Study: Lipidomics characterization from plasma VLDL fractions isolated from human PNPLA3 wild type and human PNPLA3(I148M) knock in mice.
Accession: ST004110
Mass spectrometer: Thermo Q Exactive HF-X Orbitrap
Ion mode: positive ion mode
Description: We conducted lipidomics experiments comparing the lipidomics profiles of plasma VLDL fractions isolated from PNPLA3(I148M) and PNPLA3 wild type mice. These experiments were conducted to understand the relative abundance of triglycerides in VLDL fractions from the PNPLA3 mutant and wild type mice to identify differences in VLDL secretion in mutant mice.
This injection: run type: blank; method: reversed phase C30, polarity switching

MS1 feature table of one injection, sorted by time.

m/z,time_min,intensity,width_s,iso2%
241.1293,23.43,3.3e5,29,-
241.0695,23.43,2.6e5,9,-
686.6542,23.43,2.6e5,15,-
263.0814,23.43,2.5e5,12,-
925.9769,23.44,2.9e5,33,-
594.5719,23.44,2.6e5,6,-
1211.2176,23.46,3.5e5,59,-
1066.1294,23.46,3.4e5,10,-
1238.2470,23.46,3.3e5,4,-
1106.1971,23.46,3.3e5,19,-
817.8186,23.46,3.2e5,23,-
295.1875,23.46,3.1e5,10,-
787.7840,23.46,2.8e5,10,-
1051.0731,23.46,2.8e5,16,-
388.2540,23.46,2.7e5,5,-
309.2034,23.46,2.6e5,12,-
971.0032,23.47,3.3e5,46,-
365.1357,23.47,2.6e5,30,-
830.7098,23.47,2.6e5,11,-
409.2546,23.48,4.4e5,212,-
409.1981,23.48,2.5e5,38,-
1094.1611,23.48,2.5e5,16,-
281.1219,23.50,5.0e5,212,-
540.4478,23.50,3.1e5,50,-
1063.1094,23.50,2.9e5,18,-
295.2127,23.50,2.6e5,15,-
798.7201,23.51,2.6e5,18,-
440.3138,23.51,2.3e5,8,-
345.1883,23.51,2.1e5,7,-
881.9468,23.53,3.3e5,13,-
293.2697,23.53,2.7e5,44,-
311.2558,23.53,2.6e5,11,-
341.1112,23.53,2.6e5,23,-
762.7602,23.53,2.4e5,9,-
582.5642,23.53,2.0e5,12,-
734.7286,23.54,2.7e5,20,-
610.5955,23.56,2.9e5,32,-
518.2598,23.56,2.7e5,29,-
496.3846,23.56,2.5e5,14,-
369.2975,23.56,2.3e5,10,-
1029.0144,23.57,3.4e5,24,-
650.6339,23.57,3.0e5,17,-
622.6038,23.57,2.9e5,10,-
842.8883,23.57,2.5e5,9,-
483.2719,23.57,2.5e5,22,-
860.7652,23.57,2.1e5,9,-
755.6771,23.59,3.4e5,18,-
265.1268,23.59,3.1e5,17,-
248.1241,23.59,2.8e5,8,-
727.6718,23.59,2.7e5,11,-
1292.9782,23.59,2.3e5,11,-
1026.0634,23.60,4.0e5,55,-
981.0296,23.60,3.1e5,7,-
415.3029,23.60,3.0e5,53,-
862.8779,23.60,2.8e5,16,-
249.1707,23.60,2.8e5,30,-
221.1759,23.60,1.9e5,4,-
211.0964,23.61,3.1e5,43,-
241.0695,23.61,2.2e5,8,-
1038.0992,23.63,3.4e5,45,-
311.1442,23.63,3.0e5,38,-
1180.2013,23.63,2.3e5,11,-
758.2222,23.64,3.7e5,23,-
276.1190,23.64,3.5e5,75,-
265.2021,23.64,3.0e5,17,-
340.3321,23.64,2.5e5,11,-
265.1655,23.66,3.2e5,24,-
714.6593,23.66,3.1e5,32,-
542.4265,23.66,2.7e5,15,-
307.2487,23.66,2.7e5,12,-
287.1464,23.66,2.6e5,21,-
295.2489,23.66,2.4e5,23,-
740.7015,23.67,3.8e5,97,-
1152.1706,23.67,3.5e5,8,-
494.4771,23.67,3.3e5,35,-
845.8499,23.67,3.2e5,12,-
1140.1372,23.67,2.8e5,9,-
686.4394,23.67,2.8e5,5,-
1238.2489,23.67,2.8e5,10,-
806.8148,23.67,2.7e5,21,-
265.2384,23.67,2.4e5,8,-
566.5403,23.67,2.3e5,25,-
425.3663,23.69,3.5e5,21,-
942.9729,23.69,3.4e5,45,-
224.8522,23.69,3.4e5,10,-
211.1804,23.69,3.0e5,6,-
798.7204,23.69,2.6e5,3,-
297.1668,23.69,2.3e5,10,-
444.3234,23.69,2.3e5,9,-
386.3417,23.69,2.3e5,6,-
301.1258,23.69,2.3e5,5,-
219.0856,23.69,2.2e5,10,-
277.1279,23.70,4.7e5,239,-
1037.0921,23.70,4.6e5,169,-
415.2112,23.70,4.5e5,166,-
231.1450,23.70,4.4e5,356,-
981.0301,23.70,3.8e5,96,-
675.6583,23.70,3.7e5,50,-
1113.1095,23.70,3.5e5,4,-
313.1618,23.70,2.7e5,10,-
745.7558,23.70,2.6e5,6,-
272.9695,23.70,2.3e5,17,-
203.1390,23.70,2.2e5,12,-
407.3351,23.70,2.2e5,8,-
717.7244,23.72,2.5e5,7,-
814.8582,23.72,2.1e5,6,-
689.6936,23.73,3.1e5,57,-
337.1595,23.73,2.1e5,7,-
325.1983,23.74,3.6e5,13,-
227.1866,23.74,2.8e5,13,-
388.2539,23.74,2.8e5,20,-
1054.0926,23.74,2.8e5,13,-
999.9796,23.74,2.6e5,7,-
582.5640,23.74,2.2e5,6,-
293.2697,23.76,2.6e5,10,-
1210.2158,23.77,3.7e5,36,-
967.0431,23.77,3.6e5,124,-
259.1400,23.77,3.4e5,67,-
354.3365,23.77,3.2e5,20,-
231.1591,23.79,3.4e5,145,-
240.1080,23.79,2.7e5,19,-
830.7099,23.79,2.6e5,9,-
351.3295,23.80,3.0e5,8,-
1168.1661,23.80,2.9e5,8,-
325.1614,23.80,2.7e5,31,-
313.1165,23.80,2.4e5,25,-
210.1600,23.80,2.3e5,8,-
769.6924,23.82,4.8e5,186,-
341.1113,23.82,3.4e5,11,-
791.6893,23.82,3.4e5,56,-
409.1980,23.82,3.2e5,56,-
1029.0142,23.82,2.8e5,22,-
1038.0988,23.83,3.7e5,87,-
681.4840,23.83,2.7e5,14,-
786.8258,23.83,2.5e5,13,-
723.5214,23.83,2.4e5,12,-
834.8460,23.85,2.8e5,40,-
1072.9426,23.85,2.2e5,7,-
881.9469,23.86,2.9e5,23,-
226.1298,23.86,2.8e5,7,-
914.9422,23.86,2.8e5,15,-
703.6896,23.86,2.7e5,20,-
815.7179,23.86,2.7e5,10,-
248.1239,23.86,2.6e5,5,-
483.2720,23.88,3.6e5,20,-
955.9523,23.88,3.5e5,48,-
952.9993,23.88,3.4e5,48,-
1133.2241,23.88,2.8e5,30,-
272.9696,23.88,2.4e5,6,-
999.0328,23.89,3.9e5,14,-
1113.1075,23.89,3.5e5,14,-
301.1619,23.89,3.3e5,42,-
540.4477,23.89,3.2e5,25,-
594.5721,23.89,3.1e5,11,-
263.1490,23.89,3.1e5,20,-
1051.0712,23.89,2.8e5,12,-
910.9805,23.89,2.7e5,21,-
730.7629,23.89,2.3e5,16,-
337.2342,23.89,2.1e5,7,-
446.3419,23.89,2.1e5,8,-
1125.1438,23.90,3.9e5,45,-
723.5130,23.90,3.8e5,4,-
265.1268,23.90,3.2e5,8,-
268.1759,23.90,2.6e5,21,-
257.1606,23.90,2.5e5,16,-
301.1262,23.90,2.4e5,6,-
437.3605,23.92,4.7e5,252,-
344.1760,23.92,4.5e5,185,-
494.4768,23.92,3.6e5,11,-
1023.0418,23.92,3.3e5,24,-
283.2127,23.92,2.9e5,58,-
204.1240,23.92,2.4e5,13,-
393.3328,23.93,4.4e5,118,-
1152.1713,23.93,3.8e5,19,-
658.5104,23.93,3.2e5,37,-
592.5673,23.93,3.2e5,3,-
798.7204,23.93,3.0e5,22,-
244.1403,23.93,2.9e5,18,-
735.6388,23.93,2.8e5,9,-
1106.1970,23.93,2.8e5,14,-
670.6312,23.93,2.7e5,8,-
452.3580,23.93,2.6e5,9,-
210.0984,23.93,2.1e5,10,-
213.1097,23.95,5.0e5,120,-
311.1441,23.95,3.8e5,37,-
1211.2178,23.95,3.2e5,22,-
211.1804,23.95,3.0e5,71,-
1079.1046,23.95,2.8e5,7,-
293.2697,23.95,2.7e5,9,-
408.3318,23.95,2.3e5,4,-
1057.0462,23.96,4.7e5,160,-
256.1755,23.96,3.3e5,15,-
1024.0473,23.96,3.2e5,10,-
610.5957,23.96,2.9e5,18,-
995.0128,23.96,2.5e5,7,-
979.0154,23.98,3.0e5,13,-
734.7274,23.98,2.7e5,9,-
706.6975,23.99,3.7e5,12,-
758.7946,23.99,2.8e5,41,-
647.6266,24.01,4.7e5,23,-
744.6743,24.01,4.4e5,49,-
246.1012,24.01,3.2e5,21,-
272.9696,24.01,2.8e5,3,-
261.1961,24.01,2.8e5,7,-
325.1614,24.01,2.6e5,8,-
1239.2506,24.01,2.6e5,10,-
1035.0785,24.02,4.1e5,45,-
227.1866,24.02,3.0e5,11,-
481.4437,24.02,2.9e5,30,-
714.6590,24.02,2.8e5,17,-
313.1616,24.02,2.3e5,11,-
771.6717,24.03,3.2e5,30,-
1072.9431,24.03,2.3e5,4,-
659.6038,24.05,4.1e5,112,-
549.4815,24.06,3.8e5,84,-
339.1772,24.06,2.5e5,5,-
1066.1302,24.06,2.4e5,5,-
661.6622,24.08,3.0e5,20,-
681.4841,24.08,2.9e5,10,-
444.3235,24.08,2.8e5,23,-
620.5992,24.08,2.6e5,8,-
686.4398,24.08,2.4e5,9,-
227.1753,24.09,4.5e5,473,-
210.1601,24.09,3.3e5,17,-
855.7878,24.09,2.5e5,7,-
257.1606,24.09,2.3e5,8,-
325.1979,24.09,2.3e5,16,-
1013.0190,24.11,4.8e5,207,-
645.6653,24.11,3.8e5,9,-
1007.0465,24.11,3.1e5,30,-
995.0125,24.11,2.7e5,7,-
217.1199,24.11,2.3e5,9,-
739.7037,24.12,4.0e5,49,-
265.1267,24.12,3.4e5,24,-
287.1464,24.12,3.0e5,19,-
289.1619,24.12,2.9e5,33,-
925.9763,24.12,2.9e5,21,-
1093.1537,24.12,2.8e5,7,-
280.1758,24.12,2.8e5,8,-
815.7172,24.12,2.7e5,16,-
775.6952,24.12,2.6e5,13,-
268.1398,24.12,2.3e5,8,-
329.1933,24.14,3.1e5,30,-
226.1298,24.14,3.0e5,22,-
340.3320,24.14,2.9e5,19,-
406.2929,24.15,4.6e5,30,-
556.4424,24.15,4.4e5,93,-
425.3663,24.15,2.9e5,6,-
723.5219,24.15,2.5e5,10,-
582.5641,24.15,2.5e5,16,-
311.1825,24.15,2.2e5,6,-
522.5088,24.16,3.5e5,105,-
269.1603,24.16,2.8e5,12,-
1134.2274,24.16,2.5e5,16,-
215.1754,24.16,2.1e5,7,-
293.2698,24.16,2.0e5,4,-
265.0906,24.18,4.9e5,277,-
633.6316,24.18,3.5e5,35,-
841.8851,24.18,3.4e5,17,-
706.6977,24.18,3.4e5,5,-
319.2841,24.18,2.7e5,4,-
266.1965,24.18,2.2e5,8,-
455.3772,24.19,3.8e5,89,-
510.4043,24.19,3.6e5,91,-
778.7840,24.19,3.4e5,32,-
313.1165,24.19,3.0e5,6,-
313.9960,24.19,2.7e5,13,-
309.1302,24.19,2.7e5,18,-
221.1011,24.19,2.7e5,33,-
337.2342,24.19,2.0e5,7,-
339.0514,24.21,4.0e5,233,-
494.4773,24.21,3.4e5,30,-
980.0190,24.21,3.0e5,13,-
650.6343,24.21,2.9e5,28,-
817.8185,24.21,2.8e5,14,-
518.2595,24.21,2.5e5,7,-
240.1453,24.21,2.3e5,10,-
260.1352,24.22,3.8e5,70,-
595.5236,24.22,3.0e5,17,-
281.1592,24.22,2.9e5,10,-
531.5252,24.22,2.7e5,13,-
1152.1726,24.22,2.7e5,5,-
566.5405,24.22,2.6e5,14,-
703.6897,24.22,2.6e5,8,-
862.8767,24.22,2.4e5,11,-
430.3640,24.22,2.4e5,9,-
327.0079,24.24,4.0e5,172,-
1140.1382,24.24,2.9e5,7,-
1036.0817,24.24,2.8e5,7,-
658.5096,24.24,2.7e5,7,-
1113.1087,24.24,2.5e5,4,-
1238.2459,24.25,3.0e5,24,-
751.6325,24.27,4.2e5,105,-
300.2017,24.27,3.7e5,39,-
341.1112,24.27,3.3e5,32,-
1211.2174,24.27,2.9e5,8,-
1133.2250,24.27,2.7e5,4,-
241.1293,24.27,2.7e5,7,-
483.2723,24.27,2.4e5,5,-
481.4437,24.28,3.3e5,20,-
1156.1552,24.28,3.2e5,37,-
246.1012,24.28,2.7e5,12,-
1064.1116,24.28,2.5e5,13,-
860.7650,24.28,2.0e5,4,-
950.9843,24.29,2.5e5,8,-
814.8567,24.29,2.3e5,8,-
279.0932,24.31,3.8e5,109,-
577.5125,24.31,3.4e5,83,-
845.8507,24.31,2.8e5,6,-
571.4613,24.31,2.6e5,21,-
269.1601,24.31,2.5e5,5,-
268.1397,24.31,2.3e5,7,-
340.3321,24.32,3.2e5,21,-
734.7287,24.32,2.5e5,14,-
407.3347,24.32,2.4e5,8,-
307.2489,24.32,2.3e5,23,-
551.2406,24.34,4.8e5,177,-
990.8660,24.34,3.4e5,87,-
881.9471,24.34,3.1e5,10,-
337.1596,24.34,2.6e5,10,-
277.2019,24.34,2.3e5,7,-
232.1121,24.35,3.9e5,339,-
979.0152,24.35,3.5e5,18,-
211.0964,24.35,3.1e5,11,-
259.1399,24.35,2.7e5,20,-
1072.9428,24.38,3.8e5,16,-
289.1622,24.38,3.3e5,7,-
1152.1704,24.38,3.2e5,21,-
281.1594,24.38,2.8e5,5,-
268.1761,24.38,2.7e5,7,-
272.1547,24.40,3.9e5,172,-
969.8888,24.40,3.6e5,65,-
701.7291,24.40,3.5e5,8,-
421.3518,24.40,3.5e5,28,-
1063.1128,24.40,2.7e5,5,-
337.2340,24.40,2.5e5,8,-
1023.1059,24.40,2.2e5,10,-
942.9708,24.41,3.3e5,62,-
1065.1234,24.41,3.2e5,52,-
650.6343,24.41,3.0e5,10,-
594.5722,24.41,2.8e5,33,-
582.5640,24.41,2.7e5,9,-
248.1868,24.41,2.6e5,16,-
999.9800,24.41,2.5e5,9,-
309.1302,24.41,2.5e5,10,-
705.5905,24.43,4.4e5,127,-
681.4841,24.43,3.8e5,54,-
791.6896,24.43,3.4e5,20,-
246.1013,24.43,3.2e5,6,-
351.3296,24.43,3.0e5,18,-
664.6446,24.43,2.9e5,10,-
406.2928,24.43,2.6e5,8,-
301.1619,24.43,2.5e5,11,-
294.9388,24.44,2.0e5,9,-
279.1436,24.44,2.0e5,10,-
1026.0618,24.45,3.4e5,27,-
279.1814,24.45,3.4e5,36,-
1054.0903,24.45,3.2e5,15,-
971.0041,24.45,2.9e5,5,-
914.9408,24.45,2.8e5,25,-
221.1009,24.45,2.8e5,5,-
830.7108,24.45,2.7e5,14,-
542.4267,24.45,2.6e5,17,-
1124.1401,24.47,4.3e5,167,-
717.7238,24.47,3.0e5,11,-
1184.1871,24.47,2.7e5,14,-
727.6718,24.47,2.3e5,7,-
266.1726,24.48,4.7e5,67,-
201.1597,24.48,4.4e5,230,-
1035.0778,24.48,3.5e5,55,-
897.9465,24.48,3.3e5,5,-
272.9695,24.48,3.0e5,30,-
240.1081,24.48,2.8e5,23,-
503.4937,24.48,2.4e5,7,-
233.0785,24.50,4.1e5,129,-
365.1358,24.50,3.3e5,17,-
287.1465,24.50,3.1e5,6,-
240.1452,24.50,2.3e5,8,-
787.6887,24.51,5.1e5,90,-
437.1933,24.51,3.7e5,142,-
540.4477,24.51,3.4e5,71,-
730.6594,24.51,3.2e5,50,-
789.7880,24.51,2.9e5,13,-
438.2274,24.51,2.8e5,54,-
309.2032,24.51,2.3e5,22,-
202.1379,24.53,2.8e5,43,-
281.1598,24.53,2.7e5,5,-
758.7944,24.53,2.5e5,11,-
345.1883,24.53,2.4e5,7,-
834.8465,24.53,2.4e5,12,-
267.1564,24.53,2.2e5,5,-
592.5678,24.54,3.5e5,44,-
344.2278,24.54,3.3e5,109,-
248.1869,24.54,2.9e5,10,-
723.5133,24.54,2.8e5,5,-
295.2491,24.54,2.4e5,8,-
645.6651,24.56,2.9e5,10,-
203.1389,24.56,2.4e5,19,-
327.1775,24.56,2.4e5,11,-
1105.1926,24.57,4.4e5,134,-
